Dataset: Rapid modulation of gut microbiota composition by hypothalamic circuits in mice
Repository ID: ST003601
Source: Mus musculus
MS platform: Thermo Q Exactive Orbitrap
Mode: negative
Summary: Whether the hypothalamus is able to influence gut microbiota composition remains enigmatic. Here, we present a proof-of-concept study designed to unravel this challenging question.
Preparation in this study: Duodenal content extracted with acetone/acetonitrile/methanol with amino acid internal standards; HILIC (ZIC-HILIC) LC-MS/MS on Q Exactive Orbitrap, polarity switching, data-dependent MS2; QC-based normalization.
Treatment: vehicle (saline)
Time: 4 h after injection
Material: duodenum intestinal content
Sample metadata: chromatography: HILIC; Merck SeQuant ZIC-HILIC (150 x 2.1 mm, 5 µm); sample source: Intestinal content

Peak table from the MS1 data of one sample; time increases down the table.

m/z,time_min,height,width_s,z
183.8492,22.71,8.2e4,112,-
189.8707,22.71,5.8e4,68,-
185.8460,22.71,5.7e4,186,-
201.1252,22.71,5.2e4,90,-
165.8376,22.71,4.6e4,161,-
185.0575,22.71,4.4e4,51,-
159.0675,22.71,4.2e4,58,-
190.9293,22.77,7.1e5,637,-
146.9398,22.77,2.6e5,389,-
96.9611,22.77,7.6e4,157,-
199.8875,22.77,6.0e4,128,-
181.9185,22.77,4.1e4,29,-
255.8221,22.82,2.7e5,103,-
259.8159,22.82,1.1e5,38,-
187.8733,22.82,7.2e4,61,-
248.8871,22.82,6.5e4,77,-
91.0228,22.82,6.0e4,26,-
82.9466,22.82,5.5e4,348,-
217.8780,22.82,4.2e4,45,-
228.9992,22.87,1.7e5,38,-
258.9156,22.87,1.3e5,196,-
187.8530,22.87,7.1e4,35,-
178.9213,22.87,4.8e4,125,-
171.0073,22.87,4.5e4,29,-
206.9222,22.87,4.5e4,22,-
91.0272,22.93,4.6e5,35,-
316.9481,22.93,4.1e4,54,-
156.0677,22.93,3.0e4,38,-
158.9796,22.98,7.7e4,151,-
214.9541,22.98,5.6e4,29,-
162.9834,22.98,4.9e4,55,-
216.8848,22.98,4.2e4,29,-
171.9482,22.98,2.6e4,45,-
68.9958,23.03,3.3e5,51,-
182.9977,23.03,1.0e5,93,-
229.0062,23.03,7.6e4,141,-
90.9729,23.03,5.2e4,38,-
281.2485,23.03,4.2e4,51,-
173.9664,23.03,4.1e4,26,-
165.0568,23.03,3.9e4,26,-
189.0414,23.03,3.7e4,19,-
192.0675,23.09,5.5e4,54,-
235.9263,23.09,4.7e4,32,-
132.0678,23.09,4.6e4,90,-
98.0256,23.09,4.3e4,58,-
181.0377,23.09,4.0e4,22,-
91.0225,23.14,9.3e4,29,-
117.0571,23.14,6.4e4,209,-
315.8334,23.14,4.5e4,93,-
210.9323,23.14,3.5e4,22,-
200.0937,23.14,3.4e4,26,-
180.0675,23.14,3.0e4,22,-
304.2362,23.14,3.0e4,42,-
91.0002,23.25,5.8e5,39,-
248.9220,23.25,9.7e4,45,-
115.0413,23.25,8.5e4,415,-
216.8850,23.25,4.7e4,23,-
139.0050,23.25,4.6e4,58,-
346.0561,23.25,3.8e4,45,-
317.8305,23.25,3.5e4,23,-
666.1645,23.25,3.4e4,32,-
151.0412,23.25,3.2e4,23,-
204.9250,23.30,9.2e4,100,-
316.9212,23.30,6.1e4,80,-
187.9352,23.30,4.6e4,29,-
451.2704,23.30,4.2e4,67,-
243.0624,23.30,3.8e4,29,-
132.0314,23.30,3.7e4,103,-
248.8870,23.30,3.6e4,16,-
159.9663,23.30,3.3e4,51,-
282.9411,23.30,3.3e4,22,-
180.9739,23.35,2.0e5,380,-
69.0094,23.35,3.5e4,51,-
197.0230,23.35,3.5e4,87,-
155.0473,23.35,3.4e4,23,-
206.9223,23.41,5.0e4,29,-
172.8312,23.41,2.5e4,19,-
140.0366,23.46,6.1e4,32,-
130.9935,23.46,5.0e4,58,-
191.9297,23.46,3.5e4,22,-
73.9707,23.46,3.4e4,35,-
266.9250,23.46,3.3e4,29,-
186.8648,23.51,5.3e4,106,-
325.2388,23.51,5.0e4,35,-
194.0829,23.51,4.9e4,145,-
151.0624,23.51,4.8e4,48,-
94.9260,23.51,4.8e4,26,-
91.0286,23.57,3.5e5,13,-
343.8940,23.57,3.3e4,38,-
96.0100,23.62,5.2e4,29,-
84.9437,23.62,4.7e4,181,-
189.0414,23.62,3.3e4,42,-
98.0256,23.67,4.8e4,87,-
143.0725,23.67,4.2e4,35,-
148.9198,23.73,5.4e4,64,-
196.9221,23.73,3.4e4,39,-
450.2860,23.73,3.4e4,48,-
192.9295,23.78,5.2e5,55,-
226.9096,23.78,2.1e5,68,-
216.8816,23.78,1.7e5,16,-
228.9049,23.78,1.1e5,52,-
211.9143,23.78,1.0e5,248,-
182.9009,23.78,4.5e4,52,-
68.9947,23.78,3.2e4,19,-
90.9815,23.83,4.7e5,35,-
104.0363,23.83,6.3e4,145,-
245.9028,23.83,4.1e4,58,-
270.9352,23.83,3.7e4,87,-
245.8948,23.89,8.7e5,100,-
146.9246,23.89,1.8e5,55,-
247.8923,23.89,1.1e5,103,-
136.8958,23.89,6.0e4,123,-
244.8965,23.89,4.9e4,55,-
128.8793,23.89,4.2e4,35,-
194.9249,23.94,1.9e5,64,-
262.9113,23.94,6.4e4,39,-
148.9400,23.94,4.4e4,36,-
191.8620,23.94,4.3e4,48,-
68.9958,24.00,3.8e5,61,-
228.9991,24.00,2.0e5,39,-
209.9196,24.00,1.5e5,52,-
260.9159,24.00,1.2e5,48,-
91.9908,24.00,7.7e4,45,-
163.9146,24.00,3.8e4,52,-
159.0786,24.00,3.6e4,61,-
90.9819,24.05,2.5e5,26,-
210.9321,24.05,4.6e4,58,-
178.0519,24.05,4.4e4,61,-
346.0560,24.05,3.4e4,65,-
73.0296,24.05,3.0e4,48,-
328.9038,24.10,6.1e4,58,-
115.0162,24.10,5.4e4,142,-
277.9063,24.10,5.2e4,110,-
123.0628,24.16,3.9e4,13,-
245.9038,24.16,3.9e4,23,-
172.9423,24.16,3.3e4,19,-
118.0241,24.16,2.7e4,26,-
135.0327,24.21,6.5e5,704,-
195.8115,24.21,1.8e5,29,-
144.0314,24.21,1.1e5,36,-
182.9805,24.21,8.5e4,23,-
199.8055,24.21,8.5e4,32,-
160.0625,24.21,5.7e4,52,-
187.1095,24.21,4.1e4,39,-
185.0939,24.21,2.9e4,36,-
91.0278,24.27,4.3e5,42,-
113.0564,24.27,4.8e4,19,-
162.8950,24.27,4.0e4,16,-
121.0307,24.32,1.7e5,633,-
129.0324,24.32,4.0e4,61,-
243.0101,24.32,3.6e4,26,-
92.0107,24.37,9.6e4,35,-
403.3067,24.37,6.9e4,126,-
93.0104,24.37,5.5e4,35,-
114.9911,24.37,4.8e4,29,-
185.8459,24.37,3.9e4,26,-
73.9707,24.37,3.8e4,29,-
173.0576,24.37,2.9e4,29,-
90.9970,24.43,2.0e5,19,-
309.9768,24.43,3.5e4,32,-
162.0498,24.43,3.3e4,26,-
126.9063,24.43,2.8e4,39,-
182.9205,24.43,2.8e4,26,-
151.0623,24.48,5.1e4,42,-
325.2386,24.48,3.9e4,90,-
139.0049,24.53,3.8e4,74,-
304.2359,24.53,3.6e4,42,-
145.8632,24.59,4.4e4,22,-
170.8343,24.64,8.7e5,52,1
174.8298,24.64,1.8e5,55,-
201.8485,24.64,9.4e4,42,-
210.8678,24.64,8.3e4,152,-
197.8529,24.70,4.1e5,55,1
181.0378,24.70,5.1e4,48,-
159.9875,24.70,3.8e4,26,-
132.8691,24.75,6.1e5,482,-
197.8086,24.75,1.6e5,23,-
199.8055,24.75,1.0e5,10,-
176.8269,24.75,6.7e4,45,-
140.0366,24.75,6.3e4,94,-
191.8631,24.75,4.3e4,52,-
164.9284,24.75,3.3e4,23,-
195.8559,24.80,3.4e5,58,-
163.9300,24.80,3.5e4,19,-
269.0876,24.80,3.2e4,26,-
238.9320,24.86,4.8e4,45,-
168.8372,24.91,5.0e5,55,-
173.8321,24.91,5.4e4,42,-
132.0314,24.91,4.6e4,119,-
214.8752,24.91,4.1e4,23,-
90.9881,24.96,8.3e4,23,-
451.2698,24.96,3.5e4,26,-
172.9423,24.96,3.3e4,45,-
137.0467,25.02,4.2e4,65,-
142.9973,25.02,3.2e4,32,-
189.0414,25.02,3.1e4,48,-
185.0575,25.07,4.0e4,61,-
292.8959,25.07,3.2e4,45,-
187.8530,25.13,8.5e4,19,-
116.9085,25.13,5.8e4,132,-
235.9264,25.13,5.1e4,64,-
91.0282,25.18,3.6e5,19,-
182.9977,25.18,1.3e5,49,-
187.0984,25.18,6.0e4,142,-
189.8707,25.18,5.7e4,103,-
91.0233,25.18,5.7e4,13,-
190.8556,25.18,3.5e4,19,-
299.9313,25.18,2.9e4,26,-
141.0318,25.18,2.8e4,48,-
185.0939,25.18,2.8e4,39,-
68.9958,25.23,4.1e5,26,-
190.8595,25.23,2.3e5,283,-
209.9496,25.23,1.4e5,187,-
146.9841,25.29,1.2e5,184,-
91.9909,25.29,6.5e4,78,-
343.8938,25.29,5.0e4,58,-
153.9011,25.29,4.1e4,142,-
270.9349,25.29,3.3e4,29,-
167.0472,25.29,2.6e4,19,-
195.8115,25.34,1.6e5,19,-
165.0427,25.34,1.3e5,23,-
165.0567,25.34,5.9e4,45,-
91.0974,25.34,4.6e4,36,-
253.8266,25.34,2.7e4,26,-
213.9173,25.39,6.2e4,103,-
201.1251,25.39,4.2e4,65,-
212.8853,25.45,4.2e5,229,-
91.0269,25.45,3.1e5,26,-
182.9978,25.45,1.4e5,45,-
188.8956,25.45,1.3e5,190,-
160.8980,25.45,4.1e4,29,-
118.0061,25.45,3.4e4,39,-
138.8613,25.45,3.4e4,39,-
229.0052,25.50,1.2e5,42,-
155.0473,25.50,5.3e4,19,-
188.8586,25.50,4.7e4,132,-
148.9811,25.50,3.5e4,58,-
73.9707,25.50,3.2e4,58,-
122.8955,25.56,2.7e5,119,-
195.9066,25.56,5.4e4,197,-
68.9958,25.61,4.6e5,16,-
91.0276,25.61,3.9e5,32,-
90.9936,25.61,1.6e5,16,-
225.9270,25.61,1.0e5,148,-
90.9878,25.61,8.1e4,154,-
185.8461,25.61,5.8e4,61,-
192.8563,25.61,4.5e4,84,-
197.0231,25.61,3.3e4,39,-
197.8904,25.66,2.2e5,286,-
91.0160,25.66,1.3e5,26,-
163.8739,25.66,1.2e5,71,-
227.0777,25.66,6.1e4,48,-
115.0413,25.66,5.7e4,97,-
169.0630,25.66,4.2e4,52,-
258.8192,25.66,4.1e4,19,-
178.0521,25.66,3.4e4,29,-
187.8530,25.72,9.8e4,71,-
114.0208,25.72,3.8e4,81,-
235.9266,25.72,2.9e4,26,-
197.0675,25.77,3.7e4,26,-
146.9609,25.83,8.6e4,39,-
346.0556,25.88,5.0e4,32,-
295.2278,25.88,4.9e4,55,-
186.8984,25.93,4.0e5,193,-
170.8850,25.93,9.6e4,174,-
178.9213,25.93,5.3e4,306,-
173.8323,25.93,3.0e4,22,-
91.0206,25.99,6.7e4,132,-
84.0097,25.99,5.1e4,52,-
140.0366,25.99,3.7e4,32,-
207.9191,26.04,2.1e5,280,-
182.9828,26.04,1.9e5,32,-
239.9039,26.04,9.0e4,171,-
248.8870,26.04,6.7e4,132,-
141.0205,26.04,5.0e4,74,-
103.0048,26.04,4.9e4,35,-
214.9541,26.04,4.8e4,242,-
160.0415,26.04,3.0e4,23,-
240.9024,26.10,1.2e5,122,-
187.8549,26.10,7.1e4,19,-
217.8780,26.10,6.0e4,135,-
132.0314,26.10,5.0e4,215,-
183.8990,26.10,3.9e4,29,-
162.0571,26.10,3.1e4,39,-
90.9806,26.15,3.8e5,26,-
182.9973,26.15,1.6e5,84,-
191.9295,26.15,4.4e4,26,-
157.8731,26.15,3.8e4,26,-
162.8772,26.15,3.3e4,22,-
175.9820,26.15,2.9e4,39,-
91.0274,26.20,3.8e5,48,-
282.9408,26.20,3.3e4,19,-
187.8532,26.26,9.4e4,145,-
199.8875,26.26,7.6e4,116,-
191.8632,26.26,5.1e4,96,-
194.0828,26.26,4.5e4,106,-
118.9320,26.26,4.2e4,84,-
212.8649,26.26,3.1e4,23,-
240.9111,26.31,1.0e5,171,-
91.0218,26.31,7.6e4,87,-
132.0679,26.31,4.0e4,38,-
299.9309,26.31,3.5e4,84,-
185.0575,26.31,2.9e4,26,-
292.8958,26.31,2.8e4,26,-
185.8665,26.36,8.4e5,286,-
161.8768,26.36,6.3e5,299,-
189.8660,26.36,1.4e5,35,-
187.8690,26.36,6.3e4,122,-
128.8793,26.36,6.0e4,190,-
138.8614,26.36,4.9e4,48,-
238.9321,26.36,3.6e4,74,-
235.9263,26.36,3.2e4,19,-
269.0878,26.36,2.8e4,13,-
215.8812,26.42,1.8e5,209,-
126.9062,26.42,5.7e4,103,-
139.8739,26.42,4.1e4,135,-
163.9300,26.42,4.0e4,135,-
162.8332,26.42,3.5e4,19,-
312.9289,26.42,3.3e4,64,-
229.9376,26.42,3.2e4,26,-
187.0985,26.47,5.3e4,71,-
246.8946,26.47,2.6e4,32,-
171.0073,26.52,4.1e4,61,-
68.9958,26.58,5.8e5,55,-
130.9585,26.58,1.9e5,58,-
213.8841,26.58,1.4e5,232,-
146.9740,26.58,9.7e4,13,-
92.0106,26.58,8.2e4,42,-
148.9812,26.58,4.2e4,48,-
141.8691,26.63,4.3e5,286,-
159.9731,26.63,1.0e5,170,-
183.0004,26.63,8.6e4,38,-
299.9190,26.63,3.6e4,29,-
193.8802,26.63,2.9e4,26,-
167.0471,26.63,2.3e4,22,-
265.8770,26.68,7.5e4,29,-
187.8734,26.68,7.3e4,141,-
189.8707,26.68,4.9e4,77,-
91.0274,26.74,3.3e5,45,-
157.8844,26.74,1.0e5,80,-
187.8707,26.74,9.9e4,138,-
289.0677,26.74,5.3e4,52,-
201.1251,26.74,3.8e4,26,-
173.0829,26.74,3.5e4,26,-
182.9224,26.74,3.4e4,103,-
459.8573,26.74,3.2e4,52,-
235.9539,26.79,3.9e5,196,-
116.9299,26.79,1.8e5,231,-
183.0047,26.79,6.4e4,51,-
154.9294,26.79,4.1e4,77,-
104.0363,26.79,3.5e4,32,-
190.8557,26.79,3.4e4,55,-
185.0575,26.79,3.4e4,32,-
144.0465,26.79,3.4e4,19,-
143.8662,26.84,2.8e5,293,-
317.8304,26.84,1.3e5,77,-
172.9587,26.84,1.0e5,151,-
124.8924,26.84,9.8e4,135,-
136.9110,26.84,7.5e4,196,-
236.9534,26.84,6.5e4,26,-
272.9117,26.84,5.6e4,119,-
237.9505,26.84,5.4e4,116,-
130.9935,26.84,4.6e4,58,-
99.0095,26.84,4.3e4,39,-
227.0775,26.84,4.0e4,77,-
166.0156,26.84,3.6e4,26,-
187.1097,26.84,3.6e4,35,-
207.8374,26.84,3.5e4,29,-
189.0415,26.84,3.1e4,48,-
90.9814,26.90,3.6e5,48,-
163.8407,26.90,1.8e5,276,-
401.8987,26.90,9.1e4,125,-
90.9914,26.90,7.8e4,51,-
401.2912,26.90,5.0e4,192,-
346.0559,26.90,4.7e4,32,-
255.9219,26.90,4.7e4,151,-
132.9930,26.95,4.2e5,148,-
205.8402,26.95,4.1e4,26,-
376.8770,26.95,3.8e4,26,-
243.0096,26.95,3.5e4,35,-
201.9068,26.95,3.0e4,48,-
315.8333,27.00,2.1e5,29,-
219.8459,27.00,1.4e5,16,-
221.8428,27.00,8.5e4,39,-
265.8506,27.00,7.0e4,119,-
267.8476,27.00,6.6e4,61,-
282.8410,27.00,4.9e4,23,-
182.9777,27.06,7.5e4,19,-
160.8981,27.06,4.4e4,84,-
172.9423,27.06,4.3e4,77,-
157.9718,27.06,3.8e4,48,-
172.0989,27.06,3.8e4,16,-
158.8478,27.11,4.3e5,315,-
91.0278,27.11,3.9e5,29,-
188.8623,27.11,3.8e5,276,-
208.9351,27.11,2.9e5,215,-
206.9223,27.11,1.8e5,186,-
186.8649,27.11,1.5e5,144,-
210.9321,27.11,1.3e5,189,-
172.8688,27.11,1.1e5,292,-
